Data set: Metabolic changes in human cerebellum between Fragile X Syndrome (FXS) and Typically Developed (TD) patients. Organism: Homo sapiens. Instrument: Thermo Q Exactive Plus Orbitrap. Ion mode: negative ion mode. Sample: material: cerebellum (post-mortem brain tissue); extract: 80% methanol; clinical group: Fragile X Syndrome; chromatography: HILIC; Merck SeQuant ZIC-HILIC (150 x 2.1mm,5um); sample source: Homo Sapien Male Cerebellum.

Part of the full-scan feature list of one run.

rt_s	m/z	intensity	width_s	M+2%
574	147.067	2.6e4	6	-
574	351.100	2.3e4	9	-
574	279.930	2.2e4	10	-
574	215.937	2.0e4	13	-
574	187.133	2.0e4	6	-
574	137.023	1.8e4	15	-
574	198.078	1.7e4	6	-
576	91.029	5.3e4	9	-
576	134.035	3.9e4	9	-
576	116.923	3.6e4	10	-
576	217.960	3.0e4	10	-
576	197.154	1.7e4	15	-
576	93.016	1.7e4	6	-
576	187.905	1.7e4	6	-
577	303.013	1.9e4	10	-
579	126.055	2.6e4	41	-
580	120.065	1.2e5	16	-
580	103.002	3.2e4	16	-
580	215.128	2.1e4	12	-
580	245.114	2.0e4	10	-
580	190.848	1.7e4	6	-
580	142.050	1.6e4	10	-
582	87.044	1.3e5	124	-
582	74.992	3.6e4	31	-
582	184.967	2.1e4	40	-
582	178.933	2.0e4	6	-
582	112.051	1.8e4	9	-
582	133.065	1.8e4	12	-
582	355.042	2.0e4	9	-
583	342.057	2.5e4	9	-
583	226.844	2.5e4	4	-
583	110.024	2.3e4	29	-
583	167.071	2.1e4	12	-
583	259.023	2.0e4	12	-
583	116.034	1.9e4	29	-
584	241.031	8.6e4	10	-
584	253.984	3.1e4	12	-
584	334.902	2.6e4	12	-
584	150.001	2.2e4	37	-
584	144.066	2.1e4	10	-
584	93.017	1.9e4	13	-
584	334.948	1.9e4	12	-
584	196.910	1.8e4	9	-
584	404.105	1.7e4	13	-
585	308.907	1.8e4	12	-
586	274.969	1.1e5	13	40
586	87.007	9.4e4	23	-
586	276.987	6.2e4	10	-
586	170.996	6.0e4	19	-
586	257.005	4.3e4	12	-
586	116.931	3.8e4	22	-
586	318.974	3.0e4	10	-
586	318.948	2.9e4	11	49
586	374.894	2.3e4	12	53
586	90.026	2.2e4	57	-
586	314.961	2.1e4	13	-
586	141.018	2.1e4	10	-
586	231.135	2.0e4	8	-
586	417.035	1.9e4	9	-
586	484.999	1.8e4	7	-
586	82.953	1.8e4	16	-
586	279.982	1.2e5	10	-
586	296.967	6.4e4	13	-
586	415.041	3.4e4	7	-
586	437.022	2.8e4	7	-
586	322.946	1.9e4	12	-
587	129.055	1.6e5	29	-
587	120.065	1.2e5	29	-
587	215.032	1.2e5	9	-
587	263.039	5.4e4	12	-
587	125.023	4.0e4	15	-
587	116.932	4.0e4	41	-
587	219.036	3.9e4	10	-
587	276.980	3.7e4	15	-
587	221.060	3.4e4	10	-
587	324.947	3.3e4	10	-
587	217.030	3.2e4	7	-
587	219.048	2.7e4	12	-
587	254.982	2.6e4	10	-
587	138.019	2.5e4	64	-
587	100.003	2.2e4	22	-
587	139.006	2.0e4	20	-
587	124.050	2.0e4	7	-
587	326.949	1.8e4	12	-
587	245.028	1.8e4	9	-
587	191.019	1.7e4	10	-
587	242.960	1.6e4	10	-
588	231.098	5.5e4	10	-
588	290.943	2.6e4	13	-
588	259.963	1.7e4	15	-
589	107.035	1.3e5	15	-
589	225.061	5.6e4	10	-
589	252.987	5.6e4	13	-
589	81.045	4.6e4	26	-
589	150.066	4.0e4	16	-
589	217.012	3.7e4	10	-
589	105.045	3.2e4	22	-
589	280.980	2.9e4	8	-
589	321.947	2.6e4	9	-
589	332.953	2.4e4	11	-
589	147.028	2.4e4	10	-
589	110.999	2.2e4	41	-
589	275.966	1.8e4	12	-
589	320.997	1.8e4	12	-
589	310.902	1.7e4	12	-
589	154.061	1.7e4	6	-
589	211.170	1.6e4	13	-
590	261.979	4.7e4	11	-
590	99.008	4.5e4	19	-
590	283.024	2.1e4	9	-
590	182.931	2.0e4	10	-
590	337.965	1.8e4	15	-
592	132.056	1.3e5	9	-
592	99.925	1.1e5	83	-
592	123.055	5.4e4	45	-
592	299.015	3.6e4	13	-
592	134.035	3.6e4	15	-
592	354.935	2.1e4	9	-
592	152.071	1.6e4	7	-
593	232.939	2.9e4	13	-
593	111.055	2.4e4	22	-
593	115.050	2.3e4	18	-
593	188.939	2.2e4	23	-
593	110.024	2.1e4	18	-
593	136.996	1.6e4	13	-
595	164.954	2.9e4	66	-
595	215.937	2.4e4	16	-
595	144.915	1.8e4	6	-
595	132.899	1.7e4	19	-
596	445.054	3.6e4	10	-
596	200.173	2.6e4	13	-
596	184.134	1.8e4	15	-
596	189.131	1.6e4	6	-
598	99.044	2.4e4	41	-
598	174.917	2.4e4	6	-
598	130.925	2.4e4	42	-
598	201.113	2.2e4	35	-
598	141.055	1.9e4	91	-
598	83.013	1.9e4	16	-
598	156.066	1.6e4	6	-
599	292.808	2.2e4	22	-
599	125.060	2.0e4	22	-
599	124.001	1.6e4	9	-
600	172.105	3.1e4	56	-
600	178.933	2.1e4	28	-
600	197.118	1.7e4	12	-
600	159.129	1.6e4	9	-
602	115.039	1.6e5	44	-
602	214.879	3.1e4	50	-
602	116.923	3.0e4	6	-
602	183.138	2.6e4	79	-
602	182.864	2.1e4	25	-
602	93.016	2.0e4	31	-
602	74.989	2.0e4	39	-
602	136.949	1.7e4	18	-
602	196.909	1.7e4	9	-
602	211.170	1.7e4	10	-
602	505.989	1.6e4	15	-
603	143.915	1.6e5	29	-
603	158.943	5.7e4	69	-
603	174.917	2.9e4	15	-
603	142.050	1.6e4	13	-
605	194.946	2.5e4	40	-
605	308.058	2.5e4	51	-
605	213.143	2.1e4	20	-
605	133.065	1.7e4	29	-
605	170.081	1.6e4	9	-
605	270.826	1.6e4	29	-
606	172.895	3.8e4	35	-
606	560.141	2.3e4	11	-
606	174.946	2.1e4	12	-
606	272.849	2.0e4	21	-
606	138.066	1.8e4	7	-
606	187.061	1.7e4	10	-
608	107.035	1.3e5	15	-
608	148.051	5.3e4	13	-
608	82.029	4.9e4	18	-
608	150.066	3.9e4	10	-
608	92.024	3.9e4	23	-
608	105.045	3.4e4	9	-
608	110.035	3.1e4	6	-
608	210.892	3.0e4	32	-
608	116.933	3.0e4	13	-
608	133.051	2.6e4	12	-
608	152.071	1.8e4	28	-
608	214.859	1.6e4	10	-
609	118.950	4.7e4	69	-
609	136.051	4.6e4	12	-
609	121.051	3.2e4	9	-
609	124.051	2.1e4	10	-
611	132.056	8.2e4	19	-
611	136.918	5.0e4	88	-
611	122.035	4.5e4	9	-
611	130.040	4.0e4	10	-
611	120.056	3.9e4	18	-
611	134.035	3.5e4	10	-
611	74.992	3.3e4	18	-
611	136.961	2.7e4	41	-
611	162.066	2.5e4	7	-
611	147.067	2.2e4	7	-
611	108.019	2.1e4	12	-
611	207.139	2.0e4	15	-
611	140.965	2.0e4	44	-
611	250.866	1.8e4	19	-
611	198.078	1.8e4	7	-
611	225.089	1.6e4	6	-
611	224.916	2.7e4	26	-
612	155.070	2.9e4	29	-
612	286.014	1.8e4	50	-
612	233.908	1.7e4	52	-
612	276.865	1.7e4	19	-
614	146.965	1.4e5	16	-
614	129.055	1.4e5	9	-
614	170.899	8.6e4	69	-
614	236.887	2.7e4	41	-
614	214.898	2.5e4	69	-
614	146.045	1.8e4	16	-
614	362.051	8.9e4	11	-
615	171.897	2.0e4	28	-
615	129.018	1.9e4	20	-
615	232.874	1.9e4	31	-
615	170.081	1.8e4	9	-
615	137.940	1.7e4	16	-
615	125.060	1.6e4	10	-
617	196.894	6.7e4	54	-
617	259.023	5.2e4	9	-
617	241.012	3.8e4	10	-
617	216.928	3.8e4	32	-
617	127.039	2.9e4	63	-
617	144.915	2.2e4	38	-
617	201.113	2.0e4	32	-
618	172.142	3.1e4	64	-
618	174.918	1.7e4	6	-
618	246.826	1.6e4	6	-
619	197.154	2.6e4	22	-
619	192.854	2.0e4	13	-
619	178.933	1.9e4	10	-
619	143.034	1.6e4	9	-
621	186.114	1.7e4	13	-
622	214.859	2.6e4	18	-
622	114.951	2.0e4	9	-
622	295.831	1.6e4	15	-
622	502.983	1.6e4	12	-
624	118.926	1.5e5	28	-
624	132.056	1.4e5	6	-
624	131.035	9.2e4	7	-
624	157.050	8.7e4	6	-
624	148.051	7.7e4	6	-
624	120.056	7.7e4	6	-
624	91.029	7.7e4	7	-
624	163.062	7.5e4	7	-
624	121.051	6.5e4	4	-
624	136.051	6.4e4	6	-
624	134.035	5.7e4	6	-
624	130.040	5.2e4	6	-
624	150.066	4.9e4	7	-
624	122.035	4.7e4	6	-
624	105.045	4.5e4	4	-
624	187.062	3.0e4	4	-
624	228.089	2.4e4	3	-
624	225.089	2.2e4	4	-
624	124.050	2.1e4	9	-
624	125.035	2.1e4	6	-
624	112.050	1.9e4	13	-
624	199.851	1.9e4	19	-
624	445.025	1.6e4	10	-
625	481.001	1.1e5	13	56
625	196.903	4.3e4	92	-
625	425.081	3.7e4	12	-
625	380.985	2.8e4	9	-
625	146.045	2.8e4	13	-
625	401.061	2.6e4	10	-
625	97.039	2.4e4	23	-
625	147.027	2.0e4	64	-
626	272.884	3.5e4	34	-
627	403.009	1.4e5	7	3
627	151.037	9.4e4	9	-
627	217.854	6.0e4	29	-
627	294.831	3.9e4	44	-
627	347.048	3.5e4	9	-
627	74.992	3.4e4	26	-
627	341.040	2.7e4	10	-
627	359.003	2.1e4	6	-
627	87.019	1.8e4	18	-
627	334.798	1.9e4	25	-
628	78.958	1.2e5	6	-
628	325.066	1.0e5	11	-
628	130.032	3.1e4	12	-
628	423.043	2.0e4	12	-
628	162.913	1.9e4	12	-
628	424.991	1.8e4	9	-
628	239.997	1.8e4	4	-
629	275.089	5.3e4	10	-
630	339.797	1.8e4	19	-
630	156.066	1.7e4	7	-
631	125.060	1.9e4	9	-
631	143.034	1.6e4	25	-
633	129.055	1.4e5	19	-
633	90.026	2.2e4	28	-
633	116.933	2.1e4	10	-
633	192.854	2.0e4	16	-
634	143.070	1.1e5	23	-
634	116.922	3.1e4	7	-
634	130.040	2.5e4	6	-
634	108.020	2.0e4	6	-
634	118.040	2.0e4	6	-
634	171.897	1.7e4	16	-
634	124.000	1.6e4	12	-
636	132.899	2.0e4	12	-
636	186.114	1.9e4	7	-
636	115.050	1.7e4	34	-
636	83.013	1.6e4	6	-
637	72.008	2.6e4	91	-
637	129.018	2.0e4	12	-
639	152.071	2.0e4	19	-
639	100.003	1.8e4	15	-
639	174.917	1.7e4	6	-
640	99.008	2.4e4	20	-
640	259.023	7.4e4	11	-
641	107.035	1.2e5	4	-
641	130.040	2.7e4	7	-
641	260.078	2.5e4	9	-
643	92.928	1.6e5	6	-
643	132.056	8.4e4	7	-
643	136.051	3.2e4	6	-
643	133.065	2.0e4	31	-
644	116.924	2.8e4	12	-
644	197.154	2.1e4	16	-
644	150.001	2.0e4	15	-
644	125.060	1.9e4	18	-
644	167.071	1.8e4	10	-
646	94.029	2.7e4	54	-
646	140.965	2.0e4	25	-
646	111.055	1.9e4	10	-
646	213.143	1.6e4	7	-
647	129.055	1.4e5	29	-
647	139.075	1.6e4	6	-
647	180.957	1.6e4	15	-
649	183.102	2.1e4	20	-
649	223.028	1.8e4	4	-
650	116.932	3.4e4	37	-
650	174.916	1.8e4	18	-
652	118.926	1.4e5	9	-
652	93.016	2.2e4	31	-
653	110.999	2.7e4	18	-
653	88.987	2.2e4	23	-
655	136.918	4.7e4	35	-
655	142.050	2.0e4	12	-
655	82.960	1.6e4	31	-
656	143.070	1.2e5	29	-
656	124.050	3.1e4	10	-
656	99.044	2.1e4	28	-
656	138.019	2.0e4	23	-
656	87.019	1.7e4	12	-
656	124.039	1.7e4	6	-
656	129.018	1.6e4	7	-
656	92.020	1.6e4	7	-
656	667.066	4.4e4	10	62
658	118.941	5.7e4	7	-
658	178.933	2.4e4	31	-
658	186.114	2.2e4	28	-
658	167.071	2.0e4	6	-
658	124.000	1.8e4	7	-
658	611.146	1.8e4	13	-
659	337.797	2.7e4	12	-
659	137.023	2.0e4	9	-
659	144.066	1.8e4	42	-
659	218.864	1.7e4	6	-
660	116.923	3.2e4	6	-
660	172.885	2.3e4	10	-
662	118.926	1.5e5	103	-
662	118.941	1.2e5	12	-
662	148.051	7.1e4	10	-
662	136.051	5.7e4	12	-
662	133.051	3.9e4	9	-
662	186.078	3.6e4	4	-
662	105.045	3.0e4	9	-
662	107.049	2.9e4	40	-
662	113.034	2.4e4	54	-
662	144.915	2.1e4	15	-
662	125.060	1.6e4	6	-
662	336.796	1.6e4	13	-
663	196.885	4.7e4	12	-
663	442.017	4.3e4	13	-
663	216.909	3.1e4	7	-
663	340.796	3.1e4	22	-
663	216.919	2.2e4	12	-
663	127.039	2.2e4	64	-
663	115.050	2.0e4	40	-
663	262.819	1.6e4	18	-
665	120.065	1.1e5	23	-
665	158.934	5.0e4	13	-
665	98.955	3.4e4	12	-
665	174.908	2.2e4	12	-
665	224.906	2.2e4	8	-
665	183.138	2.2e4	18	-
665	214.870	2.1e4	10	-
665	136.039	2.0e4	16	-
665	342.798	1.9e4	20	-
665	199.850	1.7e4	19	-
